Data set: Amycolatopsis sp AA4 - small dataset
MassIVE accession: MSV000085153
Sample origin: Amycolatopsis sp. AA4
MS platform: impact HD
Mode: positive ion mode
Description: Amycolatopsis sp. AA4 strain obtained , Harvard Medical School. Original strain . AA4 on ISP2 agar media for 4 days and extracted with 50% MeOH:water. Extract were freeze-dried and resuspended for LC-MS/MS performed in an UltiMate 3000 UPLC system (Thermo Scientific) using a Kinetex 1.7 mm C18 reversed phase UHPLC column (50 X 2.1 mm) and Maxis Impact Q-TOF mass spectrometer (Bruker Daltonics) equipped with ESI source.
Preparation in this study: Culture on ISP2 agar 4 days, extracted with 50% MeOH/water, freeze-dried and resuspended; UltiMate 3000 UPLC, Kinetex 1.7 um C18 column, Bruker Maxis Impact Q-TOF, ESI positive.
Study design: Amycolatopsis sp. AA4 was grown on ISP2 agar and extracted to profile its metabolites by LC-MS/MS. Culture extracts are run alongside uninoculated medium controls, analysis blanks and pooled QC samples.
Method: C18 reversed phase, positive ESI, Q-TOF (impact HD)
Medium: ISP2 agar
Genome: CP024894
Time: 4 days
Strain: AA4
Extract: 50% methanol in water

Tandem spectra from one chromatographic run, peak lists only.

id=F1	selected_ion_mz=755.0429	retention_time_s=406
mz           I(rel)
115.0480     250
117.0649     999
157.0811     270
157.1005     277
175.1134     731
186.1041     441
233.1598     505
291.2039     250
389.2449     217
447.2889     280

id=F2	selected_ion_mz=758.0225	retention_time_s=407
mz           I(rel)
117.0642     181
157.0800     100
157.0984     61
175.1129     139
186.1040     99
215.1269     65
233.1586     102
389.2416     60
756.5069     83
758.0214     999

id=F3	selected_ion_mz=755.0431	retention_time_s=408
mz           I(rel)
117.0645     999
157.0803     460
175.1124     835
186.1037     706
215.1280     346
233.1581     532
291.2025     332
389.2451     366
447.2859     366
505.3312     279

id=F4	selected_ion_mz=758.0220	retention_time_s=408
mz           I(rel)
115.0492     46
117.0638     155
157.0801     84
175.1118     136
186.1041     144
233.1590     104
389.2430     53
447.2866     58
756.5156     90
758.0214     999

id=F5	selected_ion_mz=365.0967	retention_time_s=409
mz           I(rel)
95.0573      68
193.0638     49
293.1250     51
347.0874     102
363.2025     50
365.0954     999

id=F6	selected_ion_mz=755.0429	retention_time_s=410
mz           I(rel)
115.0500     485
117.0643     937
157.0803     284
175.1118     999
186.1042     373
233.1585     614
447.2825     463
505.3253     273
621.4153     330
679.4625     257

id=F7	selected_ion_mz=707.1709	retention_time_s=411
mz           I(rel)
223.0470     94
299.0524     68
301.0465     81
355.0594     122
356.0608     131
357.0596     199
359.0190     58
361.0180     79
365.0960     116
707.1696     999

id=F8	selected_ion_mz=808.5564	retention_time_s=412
mz           I(rel)
115.0485     55
117.0649     263
157.0809     99
157.0992     73
175.1115     169
186.1040     141
233.1593     106
313.1932     64
365.0946     83
808.5568     999

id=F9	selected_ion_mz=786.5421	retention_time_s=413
mz           I(rel)
115.0478     35
117.0647     208
157.0997     34
175.1126     139
186.1042     76
215.1264     43
233.1570     68
365.0967     35
621.4198     34
786.5423     999

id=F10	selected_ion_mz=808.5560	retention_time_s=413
mz           I(rel)
117.0650     142
157.1002     63
175.1127     108
186.1043     114
215.1255     63
233.1598     55
313.1860     55
365.0925     58
389.2425     70
808.5565     999

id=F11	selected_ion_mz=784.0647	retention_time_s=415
mz           I(rel)
99.0515      235
117.0649     999
157.0808     333
175.1121     949
186.1043     708
215.1273     310
233.1570     636
389.2455     330
447.2872     296
621.4156     239

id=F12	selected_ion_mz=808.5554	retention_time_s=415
mz           I(rel)
115.0488     98
117.0645     215
133.0631     75
157.0799     125
175.1116     218
186.1042     128
233.1568     103
365.0995     95
806.5747     77
808.5563     999

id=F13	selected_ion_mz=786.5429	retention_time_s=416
mz           I(rel)
117.0645     101
157.0803     42
175.1118     92
186.1038     62
215.1274     34
233.1570     35
389.2439     39
447.2871     44
505.3290     27
786.5422     999

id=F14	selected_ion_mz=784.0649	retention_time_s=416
mz           I(rel)
115.0488     309
117.0647     757
157.0814     384
157.0995     292
175.1115     999
186.1046     717
215.1277     294
233.1590     355
389.2422     351
447.2874     318

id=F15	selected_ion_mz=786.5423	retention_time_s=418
mz           I(rel)
117.0645     76
157.0814     57
157.0999     58
175.1120     83
186.1026     78
233.1599     49
389.2444     41
447.2901     43
679.4629     34
786.5428     999

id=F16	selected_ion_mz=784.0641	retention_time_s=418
mz           I(rel)
115.0487     450
117.0648     999
157.0804     327
175.1113     555
186.1041     404
233.1573     527
313.1877     252
447.2864     265
737.5054     254
781.1819     521

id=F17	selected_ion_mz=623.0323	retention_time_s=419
mz           I(rel)
331.9427     111
393.9630     168
413.9738     124
415.9655     156
455.9829     155
475.9901     266
477.9848     428
540.0024     850
558.0146     290
623.0309     999

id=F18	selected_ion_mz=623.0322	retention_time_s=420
mz           I(rel)
351.9531     86
393.9619     177
415.9662     81
455.9797     153
475.9907     126
477.9824     286
540.0032     738
541.0078     92
558.0153     240
623.0306     999

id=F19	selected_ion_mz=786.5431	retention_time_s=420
mz           I(rel)
117.0641     124
157.0819     62
157.0997     73
175.1128     118
186.1028     65
233.1583     54
365.0938     54
447.2818     64
527.1614     64
786.5399     999

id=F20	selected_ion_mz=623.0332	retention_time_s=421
mz           I(rel)
393.9636     196
413.9699     80
415.9661     106
455.9848     123
475.9890     151
477.9850     267
540.0021     778
541.0117     71
558.0161     238
623.0320     999

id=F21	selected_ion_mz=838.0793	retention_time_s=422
mz           I(rel)
117.0647     126
157.0786     59
157.0980     64
175.1122     139
186.1043     157
215.1286     65
233.1583     64
365.0961     83
836.5635     109
838.0797     999

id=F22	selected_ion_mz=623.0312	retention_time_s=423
mz           I(rel)
331.9430     95
393.9609     157
415.9678     104
455.9829     139
475.9895     181
477.9850     220
540.0056     676
541.0023     98
558.0178     226
623.0311     999

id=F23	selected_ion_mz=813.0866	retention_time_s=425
mz           I(rel)
115.0478     327
117.0649     999
157.0802     345
157.0993     353
175.1124     920
186.1045     826
233.1578     569
389.2422     397
621.4155     330
737.5069     315

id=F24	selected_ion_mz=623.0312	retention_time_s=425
mz           I(rel)
331.9414     68
393.9648     103
415.9659     114
455.9828     145
475.9879     145
477.9845     230
540.0040     728
541.0063     79
558.0142     258
623.0306     999

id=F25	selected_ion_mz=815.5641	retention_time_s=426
mz           I(rel)
117.0642     60
157.0809     52
175.1120     46
186.1037     68
215.1260     48
233.1567     39
389.2444     38
505.3296     31
679.4565     29
815.5625     999

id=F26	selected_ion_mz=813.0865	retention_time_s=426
mz           I(rel)
117.0651     786
157.0806     462
175.1117     999
186.1039     399
215.1262     370
233.1597     586
244.1495     308
447.2933     336
505.3294     306
679.4679     327

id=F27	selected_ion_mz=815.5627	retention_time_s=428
mz           I(rel)
99.0512      31
117.0640     93
157.0804     45
175.1145     59
186.1032     52
233.1582     40
389.2466     56
447.2833     32
563.3730     33
815.5632     999

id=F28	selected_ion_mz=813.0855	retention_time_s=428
mz           I(rel)
87.0143      330
117.0643     999
157.1008     482
175.1133     639
186.1028     807
215.1271     517
233.1633     390
365.0981     825
447.2887     497
505.3316     480

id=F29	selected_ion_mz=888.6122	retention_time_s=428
mz           I(rel)
115.0492     78
117.0643     143
157.0999     70
175.1120     120
186.1050     93
244.1514     59
365.1018     99
419.2541     64
527.1552     57
888.6141     999

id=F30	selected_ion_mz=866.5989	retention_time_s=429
mz           I(rel)
115.0495     69
117.0649     135
175.1115     73
184.0531     225
215.1262     83
365.0952     70
447.2845     86
527.1541     82
863.9031     74
866.5969     999

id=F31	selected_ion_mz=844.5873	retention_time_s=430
mz           I(rel)
117.0665     115
157.0827     83
175.1107     126
186.1024     83
233.1573     48
365.0953     62
389.2375     78
505.3321     55
795.5413     54
844.5874     999

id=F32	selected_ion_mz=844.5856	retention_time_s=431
mz           I(rel)
115.0480     44
117.0639     101
157.0828     51
175.1121     112
186.1034     59
215.1280     66
325.0992     37
365.0983     39
447.2863     47
844.5836     999

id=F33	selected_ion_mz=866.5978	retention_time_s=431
mz           I(rel)
117.0644     113
184.0528     229
215.1282     65
233.1593     66
365.0984     68
863.5776     73
863.9060     101
864.2459     64
864.5809     66
866.5967     999

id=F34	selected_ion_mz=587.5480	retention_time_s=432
mz           I(rel)
119.0627     11
192.0069     11
273.1563     12
365.0971     73
366.0995     13
527.1557     49
585.3913     64
585.4697     18
585.7274     136
587.5493     999

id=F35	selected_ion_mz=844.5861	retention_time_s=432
mz           I(rel)
117.0644     69
175.1126     60
186.1039     66
233.1569     30
365.0978     36
389.2422     53
505.3265     33
621.4160     29
842.5829     32
844.5836     999

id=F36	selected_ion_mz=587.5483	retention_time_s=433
mz           I(rel)
181.0636     9
365.0970     39
527.1582     38
528.1605     12
529.1533     10
583.8744     10
585.3891     35
585.4867     15
585.7230     54
587.5475     999

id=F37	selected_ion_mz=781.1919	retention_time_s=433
mz           I(rel)
223.0457     80
299.0491     143
301.0486     87
355.0595     245
356.0607     175
357.0597     180
359.0174     83
361.0207     80
431.0808     79
781.1899     999

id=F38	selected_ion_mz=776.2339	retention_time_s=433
mz           I(rel)
223.0471     358
281.0380     194
284.9954     197
299.0479     405
355.0601     999
356.0617     360
357.0590     200
359.0195     528
371.0917     385
429.0828     212

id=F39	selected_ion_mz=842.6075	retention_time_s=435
mz           I(rel)
117.0643     999
175.1122     998
186.1027     710
215.1265     487
233.1591     603
447.2914     460
563.3700     371
679.4573     398
737.5076     371
795.5463     401

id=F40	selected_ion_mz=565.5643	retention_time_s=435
mz           I(rel)
281.2811     176
282.2656     980
283.2711     210
299.2934     238
309.3150     170
310.2994     999
311.3027     231
327.3256     320
328.3304     69
565.5621     95

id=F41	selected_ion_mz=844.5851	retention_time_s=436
mz           I(rel)
117.0647     52
175.1116     54
186.1039     73
215.1280     53
389.2469     51
447.2880     49
505.3335     30
621.4220     31
842.5773     33
844.5851     999

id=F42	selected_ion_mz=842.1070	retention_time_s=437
mz           I(rel)
117.0646     914
157.0987     400
175.1132     999
186.1039     610
233.1591     735
273.1729     605
365.0982     383
447.2882     285
505.3303     385
563.3778     404

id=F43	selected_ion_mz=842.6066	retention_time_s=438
mz           I(rel)
117.0644     551
175.1124     966
186.1040     457
233.1584     717
447.2897     562
505.3280     409
563.3753     562
839.2217     833
839.5579     999
839.8969     559

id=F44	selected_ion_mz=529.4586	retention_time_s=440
mz           I(rel)
104.9733     161
109.0734     164
123.0897     159
149.1091     152
163.1261     406
191.1613     140
347.0823     139
365.0966     999
527.1523     696
529.4542     310

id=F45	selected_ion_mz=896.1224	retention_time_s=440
mz           I(rel)
99.0514      67
117.0636     65
157.0814     46
175.1125     113
186.1037     66
215.1269     42
233.1573     53
447.2810     51
894.6144     80
896.1221     999

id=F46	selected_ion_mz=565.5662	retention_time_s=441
mz           I(rel)
281.2821     218
282.2655     905
283.2699     195
299.2926     268
309.3141     167
310.2997     999
311.3040     278
327.3267     278
328.3276     69
565.5681     84

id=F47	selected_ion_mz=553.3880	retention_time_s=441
mz           I(rel)
184.8697     51
263.1805     87
313.1690     999
314.1722     160
315.1633     99
365.0945     60
550.6254     339
551.3536     455
551.6314     173
553.3876     443

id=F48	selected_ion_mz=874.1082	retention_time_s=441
mz           I(rel)
117.0663     87
157.0976     49
175.1132     85
184.0531     136
186.1056     61
215.1262     50
365.0960     80
447.2861     48
872.5928     131
874.1085     999

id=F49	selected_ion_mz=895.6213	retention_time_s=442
mz           I(rel)
117.0652     116
157.0796     69
157.1002     41
175.1112     84
186.1058     64
215.1257     44
233.1593     56
273.1728     67
447.2867     40
895.6189     999

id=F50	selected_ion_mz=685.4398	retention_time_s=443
mz           I(rel)
163.0383     61
310.3031     53
365.1042     71
389.2535     34
527.1631     60
682.7867     238
683.1257     390
683.4467     262
683.7913     98
685.4380     999

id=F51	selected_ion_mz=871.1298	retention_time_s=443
mz           I(rel)
117.0646     999
157.0818     613
175.1119     947
184.0538     697
186.1044     886
215.1255     678
233.1573     741
365.0970     609
389.2440     649
447.2830     579

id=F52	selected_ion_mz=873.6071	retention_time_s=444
mz           I(rel)
117.0648     78
157.0827     47
175.1124     71
184.0535     76
186.1036     39
233.1582     35
365.0960     42
389.2454     32
447.2885     51
873.6075     999

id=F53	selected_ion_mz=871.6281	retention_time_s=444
mz           I(rel)
117.0644     999
157.0810     613
175.1133     781
184.0546     822
186.1035     773
215.1264     470
233.1589     432
365.0974     877
447.2891     430
621.4179     521

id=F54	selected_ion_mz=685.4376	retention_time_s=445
mz           I(rel)
117.0633     43
145.0263     48
282.2693     40
365.0942     93
527.1548     90
682.4437     42
682.7892     186
683.1201     175
683.4389     380
685.4368     999

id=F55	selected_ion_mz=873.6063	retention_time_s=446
mz           I(rel)
117.0638     68
157.0802     31
175.1118     64
184.0535     81
186.1053     30
233.1593     34
365.0979     57
505.3313     33
563.3768     29
873.6067     999

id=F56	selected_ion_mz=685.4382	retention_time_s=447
mz           I(rel)
117.0636     85
163.0366     96
365.0971     202
527.1632     148
682.4468     125
682.7947     123
682.9485     98
683.1211     125
683.4351     560
685.4419     999

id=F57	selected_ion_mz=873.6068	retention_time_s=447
mz           I(rel)
117.0648     104
157.0810     45
175.1149     50
184.0550     97
233.1588     57
365.0964     87
389.2408     47
447.2895     44
505.3303     43
873.6072     999

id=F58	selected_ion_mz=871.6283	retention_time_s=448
mz           I(rel)
99.0529      254
117.0641     560
175.1127     453
184.0541     999
186.1049     352
233.1599     268
365.0999     691
447.2835     356
527.1563     552
563.3806     236

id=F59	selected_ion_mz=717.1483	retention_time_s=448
mz           I(rel)
117.0643     114
133.0609     88
157.0818     75
175.1135     72
233.1593     86
365.0985     112
409.2571     94
505.3273     78
679.4606     63
717.1455     999

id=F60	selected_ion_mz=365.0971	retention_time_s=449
mz           I(rel)
135.0924     71
203.0329     92
237.0959     58
305.0816     72
347.0815     103
365.0957     999

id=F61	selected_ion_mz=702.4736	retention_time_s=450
mz           I(rel)
117.0645     183
157.0824     76
175.1133     82
233.1605     72
365.0960     402
389.2450     85
698.9875     135
699.4144     107
699.4884     116
702.4727     999

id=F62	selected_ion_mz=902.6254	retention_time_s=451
mz           I(rel)
87.0139      44
99.0529      49
117.0647     83
157.0996     74
175.1122     87
186.1041     65
233.1604     62
291.2057     45
365.0953     77
902.6250     999

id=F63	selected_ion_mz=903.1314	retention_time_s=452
mz           I(rel)
99.0518      38
115.0488     37
117.0653     70
175.1115     62
186.1035     55
233.1563     63
505.3389     39
737.5054     46
901.6234     100
903.1302     999

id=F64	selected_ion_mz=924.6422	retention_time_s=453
mz           I(rel)
99.0541      48
117.0653     70
175.1105     97
186.1029     85
233.1599     71
244.1502     49
365.0985     85
527.1531     50
922.2942     52
924.6426     999

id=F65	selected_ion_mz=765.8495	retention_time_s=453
mz           I(rel)
99.0509      88
115.0498     80
117.0645     101
175.1149     78
233.1595     94
365.0983     90
380.2371     63
763.2534     71
764.1925     127
765.8468     999

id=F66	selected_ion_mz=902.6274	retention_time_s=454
mz           I(rel)
99.0524      39
117.0651     84
157.0809     40
175.1112     75
186.1052     39
215.1297     29
233.1587     35
389.2429     46
621.4186     39
902.6281     999

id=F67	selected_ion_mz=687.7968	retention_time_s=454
mz           I(rel)
117.0650     84
186.1020     94
313.1888     70
365.0982     112
447.2858     76
684.4312     109
685.4396     470
685.5670     71
686.1942     97
687.7950     999

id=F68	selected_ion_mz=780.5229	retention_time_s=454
mz           I(rel)
99.0520      94
117.0642     220
157.0838     80
175.1134     103
186.1061     90
255.1455     80
365.0996     150
447.2968     78
737.4988     99
780.5239     999

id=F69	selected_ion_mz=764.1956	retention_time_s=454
mz           I(rel)
87.0140      530
99.0522      729
117.0632     919
157.0987     490
175.1107     777
233.1590     828
365.1025     917
679.4557     587
741.4669     427
764.1909     999

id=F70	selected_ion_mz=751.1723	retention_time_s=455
mz           I(rel)
115.0487     82
117.0667     124
133.0627     76
175.1124     142
186.1062     81
365.0961     148
476.2935     68
505.3165     77
749.5254     119
751.1699     999

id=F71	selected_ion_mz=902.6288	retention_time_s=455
mz           I(rel)
117.0646     57
175.1131     29
186.1043     48
215.1278     39
233.1570     40
389.2400     30
447.2899     33
505.3276     32
737.5078     30
902.6274     999

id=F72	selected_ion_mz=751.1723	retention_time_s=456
mz           I(rel)
99.0518      80
115.0490     63
133.0610     58
365.0957     124
389.2407     91
527.1539     94
621.4234     78
737.5141     59
749.5272     69
751.1715     999

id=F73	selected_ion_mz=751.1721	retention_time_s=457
mz           I(rel)
117.0643     166
133.0608     74
175.1130     58
215.1308     68
365.0970     149
447.2843     63
563.3631     87
621.4161     77
749.5161     77
751.1713     999

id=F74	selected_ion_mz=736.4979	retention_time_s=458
mz           I(rel)
117.0660     68
175.1126     84
186.1028     43
365.0995     92
447.2847     65
461.2851     54
679.4611     59
733.5486     66
734.5458     56
736.4956     999

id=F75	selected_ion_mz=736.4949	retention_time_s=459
mz           I(rel)
117.0650     112
157.0997     61
175.1114     67
186.1035     80
365.0966     136
389.2409     89
541.8445     61
733.5438     99
733.9816     62
736.4961     999

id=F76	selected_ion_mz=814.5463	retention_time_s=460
mz           I(rel)
99.0516      76
117.0633     87
133.0621     56
157.0994     89
175.1129     87
188.0836     62
365.0961     116
695.4503     59
812.8873     93
814.5458     999

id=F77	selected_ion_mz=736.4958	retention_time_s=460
mz           I(rel)
99.0512      41
175.1142     54
233.1563     61
365.1001     48
483.3005     83
563.3696     49
733.5585     59
733.7296     41
734.5490     42
736.4955     999

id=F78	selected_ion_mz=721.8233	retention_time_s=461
mz           I(rel)
117.0652     62
157.1008     53
175.1117     94
177.0929     65
365.0957     90
438.7884     51
607.3823     54
685.4362     63
718.9678     66
721.8191     999

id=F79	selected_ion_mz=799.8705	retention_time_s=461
mz           I(rel)
99.0527      100
117.0645     82
157.0794     42
175.1128     83
233.1604     59
365.0981     76
505.3341     54
797.5244     56
798.2075     85
799.8718     999

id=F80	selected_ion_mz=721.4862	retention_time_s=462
mz           I(rel)
117.0629     76
175.1107     81
186.1042     81
313.1867     106
365.0921     69
389.2414     69
447.2914     83
551.3274     65
719.4632     87
721.4861     999

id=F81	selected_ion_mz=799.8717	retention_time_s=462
mz           I(rel)
115.0506     61
117.0651     88
157.0997     86
175.1146     104
177.0964     64
365.0959     83
389.2363     63
549.3430     61
679.4610     70
799.8702     999

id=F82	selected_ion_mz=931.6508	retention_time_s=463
mz           I(rel)
117.0636     79
175.1113     49
186.1041     39
215.1275     49
244.1489     49
302.1953     41
365.0964     46
447.2872     41
505.3373     43
931.6497     999

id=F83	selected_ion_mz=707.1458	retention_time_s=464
mz           I(rel)
117.0651     70
186.1013     67
365.0980     322
551.3297     87
607.3922     77
608.3840     56
621.4172     56
663.4637     101
705.4811     60
707.1447     999

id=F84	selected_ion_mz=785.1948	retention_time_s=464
mz           I(rel)
99.0514      75
117.0634     58
157.0989     66
175.1122     112
233.1604     55
365.0932     52
614.3935     52
737.5057     55
783.5433     111
785.1954     999

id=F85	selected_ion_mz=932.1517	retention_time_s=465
mz           I(rel)
99.0515      49
117.0652     64
175.1106     48
186.1034     63
215.1264     44
365.0946     48
447.2848     41
505.3347     36
930.6470     54
932.1511     999

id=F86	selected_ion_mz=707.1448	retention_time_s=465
mz           I(rel)
117.0627     51
157.1037     50
175.1131     62
365.0969     195
447.2882     49
551.3319     73
563.3751     50
663.4553     115
705.5049     55
707.1440     999

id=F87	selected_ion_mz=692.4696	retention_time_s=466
mz           I(rel)
175.1146     46
186.1041     74
365.0977     114
447.2900     53
527.1549     179
689.2141     267
689.5226     63
689.9473     52
690.2109     167
692.4695     999

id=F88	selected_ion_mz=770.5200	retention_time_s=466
mz           I(rel)
87.0119      43
117.0641     82
151.0626     49
157.0990     62
233.1561     71
365.1003     63
475.2963     47
505.3309     79
725.4755     39
770.5175     999

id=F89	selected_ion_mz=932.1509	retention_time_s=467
mz           I(rel)
117.0644     56
175.1121     77
186.1018     31
215.1278     51
233.1629     30
389.2418     59
447.2858     34
563.3761     39
795.5429     38
932.1500     999

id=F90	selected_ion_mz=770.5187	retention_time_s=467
mz           I(rel)
87.0152      49
117.0635     93
157.0794     50
175.1126     57
365.0994     112
389.2293     66
447.2796     46
679.4570     49
737.5007     47
770.5167     999

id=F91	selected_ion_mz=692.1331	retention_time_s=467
mz           I(rel)
117.0647     83
365.0957     113
389.2443     53
447.2741     45
527.1582     227
689.2121     421
689.9474     56
690.2139     248
690.5207     66
692.1320     999

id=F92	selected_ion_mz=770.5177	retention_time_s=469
mz           I(rel)
115.0491     48
117.0633     52
175.1133     80
177.0917     56
365.0955     75
380.2361     64
389.2295     56
505.3171     52
679.4496     42
770.5167     999

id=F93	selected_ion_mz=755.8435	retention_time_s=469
mz           I(rel)
157.0987     43
175.1129     99
186.1038     47
365.0915     118
389.2399     47
447.2888     52
563.3752     60
621.4120     50
689.2150     45
755.8417     999

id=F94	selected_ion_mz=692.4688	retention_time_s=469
mz           I(rel)
365.0919     114
527.1541     233
563.3683     54
689.2120     321
689.4585     66
689.5164     107
689.7022     85
689.9527     92
690.2151     203
692.4673     999

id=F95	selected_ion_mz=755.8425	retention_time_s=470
mz           I(rel)
99.0535      57
117.0647     94
133.0614     53
175.1124     52
186.1040     57
365.0940     49
599.3765     43
619.3980     40
689.2077     50
755.8439     999

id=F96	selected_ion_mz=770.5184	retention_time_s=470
mz           I(rel)
99.0538      62
117.0654     62
157.0998     49
313.1847     55
365.0923     93
389.2402     58
447.2841     68
505.3225     70
737.4944     51
770.5207     999

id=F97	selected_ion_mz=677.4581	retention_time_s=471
mz           I(rel)
175.1130     32
177.0939     34
233.1555     32
365.0985     53
621.4143     34
674.9400     54
675.1910     51
675.4453     61
675.7037     54
677.4599     999

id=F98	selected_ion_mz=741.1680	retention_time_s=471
mz           I(rel)
99.0532      63
117.0638     65
157.0814     50
233.1574     41
365.1005     47
389.2424     52
409.2613     41
429.2732     33
737.5088     33
741.1683     999

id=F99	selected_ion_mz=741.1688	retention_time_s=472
mz           I(rel)
99.0506      42
115.0493     31
175.1106     30
365.0957     47
373.2360     30
447.2861     37
490.3088     31
737.4800     33
738.5187     32
741.1672     999

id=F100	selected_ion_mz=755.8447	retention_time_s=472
mz           I(rel)
117.0647     53
157.1025     55
175.1109     61
186.1044     53
365.0957     84
447.2899     57
483.3058     50
527.1551     75
679.4622     58
755.8444     999
